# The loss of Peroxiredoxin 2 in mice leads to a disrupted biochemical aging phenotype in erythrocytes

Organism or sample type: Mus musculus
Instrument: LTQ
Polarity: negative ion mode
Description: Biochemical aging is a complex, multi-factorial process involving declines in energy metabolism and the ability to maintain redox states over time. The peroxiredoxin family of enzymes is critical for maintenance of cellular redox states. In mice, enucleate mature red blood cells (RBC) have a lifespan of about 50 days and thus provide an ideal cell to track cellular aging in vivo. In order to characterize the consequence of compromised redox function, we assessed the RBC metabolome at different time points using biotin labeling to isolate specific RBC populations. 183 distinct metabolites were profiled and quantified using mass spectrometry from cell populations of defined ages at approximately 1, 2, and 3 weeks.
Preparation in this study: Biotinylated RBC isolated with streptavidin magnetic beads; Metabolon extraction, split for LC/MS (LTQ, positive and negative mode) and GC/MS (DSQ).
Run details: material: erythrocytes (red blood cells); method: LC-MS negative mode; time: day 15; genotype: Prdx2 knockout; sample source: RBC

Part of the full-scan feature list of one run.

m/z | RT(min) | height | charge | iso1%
437.1 | 3.61 | 1.5e3 | - | -
371.7 | 3.61 | 1.4e3 | - | -
303.9 | 3.62 | 4.4e3 | - | -
333.6 | 3.62 | 3.1e3 | - | -
514.0 | 3.62 | 1.8e3 | - | -
340.5 | 3.62 | 1.6e3 | - | -
452.5 | 3.62 | 1.5e3 | - | -
505.7 | 3.62 | 1.3e3 | - | -
250.9 | 3.63 | 6.1e3 | - | -
513.1 | 3.63 | 2.8e3 | - | -
293.2 | 3.63 | 2.3e3 | - | -
487.1 | 3.63 | 1.5e3 | - | -
488.0 | 3.63 | 1.5e3 | - | -
221.1 | 3.63 | 3.2e3 | - | -
370.7 | 3.63 | 1.7e3 | - | -
590.2 | 3.63 | 1.3e3 | - | -
224.1 | 3.64 | 3.4e3 | - | -
384.8 | 3.64 | 1.5e3 | - | -
395.7 | 3.64 | 1.5e3 | - | -
423.8 | 3.64 | 1.5e3 | - | -
266.2 | 3.64 | 1.5e3 | - | -
374.9 | 3.64 | 1.3e3 | - | -
272.4 | 3.65 | 2.5e3 | - | -
343.1 | 3.65 | 2.2e3 | - | -
456.1 | 3.65 | 1.7e3 | - | -
545.8 | 3.65 | 1.5e3 | - | -
399.0 | 3.65 | 1.4e3 | - | -
350.7 | 3.66 | 2.9e3 | 1 | 24
524.2 | 3.66 | 2.2e3 | - | -
474.6 | 3.66 | 1.7e3 | - | -
315.2 | 3.66 | 1.7e3 | - | -
397.0 | 3.66 | 1.7e3 | - | -
396.0 | 3.66 | 1.6e3 | - | -
471.8 | 3.66 | 1.5e3 | - | -
325.2 | 3.66 | 4.4e3 | - | -
634.7 | 3.66 | 1.6e3 | - | -
477.9 | 3.66 | 1.3e3 | - | -
481.0 | 3.66 | 1.3e3 | - | -
476.5 | 3.66 | 1.3e3 | - | -
518.3 | 3.67 | 1.7e3 | - | -
